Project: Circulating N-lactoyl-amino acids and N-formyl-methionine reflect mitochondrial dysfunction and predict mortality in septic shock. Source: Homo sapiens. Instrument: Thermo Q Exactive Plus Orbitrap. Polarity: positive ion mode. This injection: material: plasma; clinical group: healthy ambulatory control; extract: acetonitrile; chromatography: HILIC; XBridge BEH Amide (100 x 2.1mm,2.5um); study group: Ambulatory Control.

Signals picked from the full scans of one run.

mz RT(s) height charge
809.440 374 4.9e5 -
638.513 374 4.9e5 -
855.501 374 4.6e5 -
272.006 374 4.5e5 -
824.970 374 4.3e5 -
868.956 374 4.1e5 -
937.504 374 4.0e5 -
226.976 374 3.9e5 -
838.962 374 3.8e5 -
554.999 374 3.8e5 -
879.963 374 3.7e5 -
434.984 374 3.6e5 -
444.985 374 3.3e5 -
308.990 374 3.0e5 -
932.943 374 2.8e5 -
788.935 374 2.7e5 -
575.976 374 2.7e5 -
169.980 374 2.6e5 -
108.249 374 2.5e5 -
616.977 374 2.3e5 -
745.624 374 2.3e5 -
75.556 374 2.3e5 -
72.220 374 2.1e5 -
128.949 375 9.2e5 -
128.960 375 3.8e5 -
504.888 376 7.1e5 -
438.916 376 6.8e5 -
400.903 376 4.6e5 -
520.945 376 2.9e5 -
129.003 376 1.9e5 -
146.926 376 1.4e5 -
318.900 377 9.8e5 -
162.112 377 9.3e5 -
340.882 377 7.2e5 -
422.885 377 7.1e5 -
140.068 377 6.8e5 -
356.913 377 6.4e5 -
296.918 377 6.3e5 -
78.956 377 2.9e5 -
392.981 377 2.2e5 -
212.936 377 1.5e5 -
370.999 378 3.3e5 -
503.009 378 3.1e5 -
93.045 378 2.1e5 -
276.144 378 7.2e4 -
198.085 379 8.2e5 -
464.995 379 7.0e5 -
365.105 379 6.7e5 -
486.977 379 5.6e5 -
463.016 379 4.9e5 -
151.048 379 4.4e5 -
152.032 379 2.8e5 -
217.155 379 2.6e5 -
209.073 379 1.2e5 -
87.055 379 5.4e4 -
86.096 379 5.1e4 -
549.979 379 4.3e4 -
327.008 379 3.4e4 -
443.013 381 8.5e5 1
176.103 381 7.6e5 -
717.055 381 7.6e5 1
159.076 381 5.5e5 -
353.023 381 4.9e5 -
441.034 381 4.7e5 1
120.066 381 4.6e5 -
285.069 381 4.0e5 -
739.036 381 3.7e5 1
217.082 381 3.7e5 -
148.080 381 3.5e5 -
133.061 381 3.3e5 -
165.051 381 3.2e5 -
375.005 381 3.0e5 -
109.060 381 3.0e5 -
159.113 381 2.9e5 -
148.060 381 2.6e5 -
131.053 381 2.4e5 -
162.076 381 2.2e5 -
271.090 381 1.9e5 -
214.032 381 1.9e5 -
78.765 381 1.9e5 -
227.064 381 1.9e5 -
318.129 381 1.7e5 -
324.150 381 1.7e5 -
219.097 381 1.6e5 -
132.066 381 1.5e5 -
106.050 381 1.5e5 -
779.028 381 1.5e5 -
396.987 381 1.4e5 -
197.053 381 1.3e5 -
142.035 381 1.2e5 -
261.076 381 1.2e5 -
367.991 381 1.1e5 -
231.066 381 1.1e5 -
171.076 381 1.0e5 -
156.067 381 1.0e5 -
259.061 381 9.7e4 -
823.019 381 8.6e4 -
124.024 381 7.6e4 -
247.004 381 5.0e4 -
452.737 381 4.5e4 -
344.114 381 3.6e4 -
173.092 381 3.4e4 -
118.086 382 8.1e5 -
189.087 382 4.1e5 -
346.009 382 3.3e5 -
187.071 382 2.2e5 -
93.065 382 2.1e5 -
129.066 382 1.9e5 -
263.056 382 1.6e5 -
289.071 382 1.5e5 -
263.087 382 1.4e5 -
288.119 382 1.3e5 -
258.110 382 1.3e5 -
81.045 382 1.3e5 -
82.052 382 1.3e5 -
330.098 382 1.1e5 -
265.116 382 5.3e4 -
696.989 382 4.7e4 -
85.048 382 4.6e4 -
334.137 382 4.2e4 -
251.100 382 4.2e4 -
329.005 382 4.1e4 -
199.180 382 4.0e4 -
157.074 383 5.2e5 1
83.060 383 3.3e5 -
392.116 383 2.5e5 -
95.060 383 2.4e5 -
185.032 383 2.2e5 -
379.150 383 1.9e5 -
90.055 383 1.8e5 -
288.087 383 1.1e5 -
111.068 383 1.1e5 -
135.080 383 6.2e4 -
126.103 383 5.5e4 -
116.107 383 4.8e4 -
457.161 383 3.9e4 -
194.033 384 4.8e5 1
359.124 384 2.6e5 -
430.161 384 1.4e5 1
280.092 384 9.3e4 -
128.950 384 8.9e4 -
386.124 384 8.2e4 -
171.090 384 7.9e4 -
501.199 384 6.4e4 -
119.086 384 6.0e4 -
572.235 384 4.3e4 -
528.198 384 3.7e4 -
274.910 385 6.8e5 -
263.124 385 6.5e5 1
318.900 385 2.8e5 -
340.882 385 2.4e5 -
108.056 385 2.2e5 -
402.882 385 1.4e5 -
380.874 385 1.2e5 -
380.900 385 1.0e5 -
356.913 385 1.0e5 -
250.892 385 9.0e4 -
424.864 385 8.6e4 -
184.920 385 6.4e4 -
208.938 385 6.0e4 -
401.185 385 5.9e4 -
398.924 385 5.9e4 -
570.847 385 5.1e4 -
252.928 385 4.9e4 -
526.883 385 4.5e4 -
400.903 385 4.3e4 -
548.865 385 4.2e4 -
178.035 385 3.9e4 -
552.810 385 3.7e4 -
291.012 385 3.6e4 -
632.846 385 3.5e4 -
488.705 385 3.5e4 -
508.846 385 3.4e4 -
257.074 387 5.6e5 -
213.123 387 4.5e5 1
279.056 387 1.9e5 -
257.062 387 1.8e5 -
757.399 387 1.4e5 1
301.038 387 1.2e5 -
399.127 387 1.1e5 -
422.885 387 9.0e4 -
446.846 387 8.5e4 -
99.067 387 6.6e4 -
486.865 387 6.2e4 -
156.089 387 5.4e4 -
323.020 387 5.2e4 -
314.147 387 5.0e4 -
290.884 387 4.2e4 -
229.130 387 3.9e4 -
363.013 387 3.8e4 -
654.829 387 3.3e4 -
676.810 387 3.2e4 -
195.121 387 3.1e4 -
371.187 388 2.2e5 -
337.153 388 1.5e5 -
288.004 388 8.1e4 -
191.066 388 5.9e4 -
89.042 388 5.7e4 -
349.110 388 5.6e4 -
329.031 388 5.3e4 -
151.070 388 4.3e4 -
374.194 388 3.6e4 -
253.090 388 2.9e4 -
379.203 389 3.7e4 -
145.097 390 3.5e5 -
368.002 390 2.2e5 -
389.984 390 1.0e5 -
342.016 390 7.5e4 -
97.076 390 5.0e4 -
196.031 390 3.3e4 -
111.092 390 3.1e4 -
346.020 392 9.6e5 1
298.101 392 3.1e5 -
320.034 392 2.6e5 -
134.118 392 4.9e4 -
205.086 392 3.8e4 -
156.057 392 3.3e4 -
228.232 392 3.1e4 -
124.087 393 3.1e5 -
111.055 393 2.7e5 -
189.087 393 2.4e5 -
375.187 393 1.7e5 -
132.077 393 1.7e5 -
125.071 393 1.6e5 -
286.103 393 1.4e5 -
144.982 393 1.4e5 -
74.060 393 1.3e5 -
348.070 393 1.1e5 -
213.087 393 1.1e5 -
135.096 393 9.0e4 -
478.980 393 8.5e4 -
194.102 393 6.7e4 -
98.071 393 6.5e4 -
363.224 393 5.9e4 -
228.098 393 5.7e4 -
101.035 393 5.4e4 -
100.039 393 5.1e4 -
148.073 393 4.9e4 -
279.159 393 4.7e4 -
243.134 393 4.6e4 -
110.075 393 3.9e4 -
154.061 393 3.8e4 -
96.044 393 3.8e4 -
98.984 393 3.7e4 -
149.081 393 3.6e4 -
137.071 393 3.3e4 -
78.046 393 3.3e4 -
84.044 394 8.6e5 -
284.870 394 5.6e5 -
382.837 394 4.8e5 -
160.060 394 4.6e5 -
183.965 394 2.7e5 -
137.983 394 2.7e5 -
404.819 394 2.6e5 -
157.061 394 2.4e5 -
205.082 394 2.2e5 -
134.045 394 2.2e5 -
435.016 394 2.1e5 1
456.998 394 1.7e5 1
285.119 394 1.6e5 -
257.932 394 1.5e5 -
426.801 394 1.5e5 -
144.934 394 1.4e5 -
413.034 394 1.3e5 -
264.884 394 1.1e5 -
158.912 394 1.0e5 -
166.916 394 9.0e4 -
231.098 394 8.9e4 -
70.065 394 8.2e4 -
203.103 394 8.1e4 -
128.071 394 7.6e4 -
178.090 394 6.7e4 -
214.032 394 6.0e4 -
576.947 394 5.8e4 -
300.844 394 5.4e4 -
598.929 394 4.4e4 -
250.988 394 3.9e4 -
266.106 394 3.5e4 -
349.100 394 3.2e4 -
306.852 395 4.0e5 -
317.056 395 2.5e5 -
205.118 395 1.8e5 -
180.894 395 1.3e5 -
346.844 395 1.3e5 -
448.783 395 1.0e5 -
388.855 395 9.3e4 -
286.140 395 8.6e4 -
73.076 395 6.2e4 -
89.035 395 5.9e4 -
138.066 395 5.1e4 -
322.825 395 4.9e4 -
428.847 395 3.9e4 -
118.069 395 3.6e4 -
532.765 395 3.0e4 -
217.107 395 2.9e4 -
204.913 396 4.0e5 -
75.055 396 3.7e5 -
246.924 396 2.9e5 -
270.885 396 2.1e5 -
100.112 396 1.8e5 -
286.916 396 1.8e5 -
310.877 396 1.2e5 -
352.888 396 9.2e4 -
328.926 396 8.5e4 -
376.849 396 7.2e4 -
412.816 396 6.7e4 -
302.135 396 5.1e4 -
220.887 396 4.5e4 -
126.055 396 3.9e4 -
142.061 396 3.0e4 -
141.066 396 3.0e4 -
122.081 398 8.8e5 1
234.918 398 5.1e5 -
88.076 398 4.2e5 -
168.946 398 4.2e5 -
74.096 398 2.7e5 -
114.066 398 2.5e5 -
274.910 398 2.1e5 -
250.949 398 9.8e4 -
136.062 398 8.7e4 -
115.050 398 5.6e4 -
89.071 398 4.4e4 -
212.043 399 2.2e5 -
168.096 399 6.1e4 -
262.104 399 5.2e4 -
86.060 400 2.9e5 -
88.039 401 8.1e5 -
143.082 401 7.4e5 -
318.087 401 6.0e5 -
70.065 401 1.7e5 -
175.031 402 8.9e5 -
290.382 402 6.2e5 -
295.855 402 6.1e5 -
292.764 402 3.3e5 -
176.055 402 2.8e5 -
74.060 402 2.7e5 -
638.101 402 2.4e5 -
205.082 402 2.2e5 -
140.002 402 2.1e5 -
75.946 402 2.0e5 -
665.075 404 9.5e5 -
826.102 404 9.0e5 -
498.060 404 6.4e5 -
339.035 404 5.3e5 -
627.128 404 5.0e5 -
146.044 404 4.3e5 -
82.759 404 3.9e5 -
77.800 404 3.4e5 -
676.047 404 3.2e5 -
73.524 404 2.3e5 -
101.047 404 2.0e5 -
287.055 405 9.9e5 -
331.547 405 8.6e5 -
390.082 405 6.5e5 -
376.064 405 3.4e5 -
429.012 405 3.4e5 -
125.986 405 2.9e5 -
73.563 405 1.7e5 -
85.076 405 1.7e5 -
507.055 406 6.1e5 2
683.064 406 4.9e5 -
369.001 406 2.7e5 -
349.017 407 5.0e5 -
393.057 407 4.3e5 -
78.768 407 3.4e5 -
217.082 407 2.8e5 -
101.071 407 2.6e5 -
229.118 407 1.2e5 -
192.050 407 8.0e4 -
79.019 407 6.1e4 -
332.057 408 6.3e5 -
124.037 408 2.2e5 -
298.052 408 2.2e5 -
419.177 408 2.0e5 -
203.139 408 1.7e5 -
959.191 408 1.5e5 -
344.014 408 1.4e5 -
127.050 408 1.3e5 -
407.214 408 1.2e5 -
145.061 408 8.7e4 -
667.100 409 2.9e5 1
408.180 409 1.0e5 -
192.032 409 8.3e4 -
364.142 409 7.3e4 -
203.103 409 6.8e4 -
981.171 409 6.5e4 -
106.050 409 6.4e4 -
698.028 409 5.9e4 -
204.098 409 5.2e4 -
629.153 411 2.1e5 -
143.118 411 5.8e4 -
315.156 411 4.9e4 -
705.046 412 1.4e5 -
792.000 412 1.4e5 -
792.199 412 1.2e5 -
792.400 412 1.0e5 -
192.106 412 9.1e4 -
355.113 412 8.0e4 -
663.664 412 7.7e4 -
651.134 412 7.2e4 -
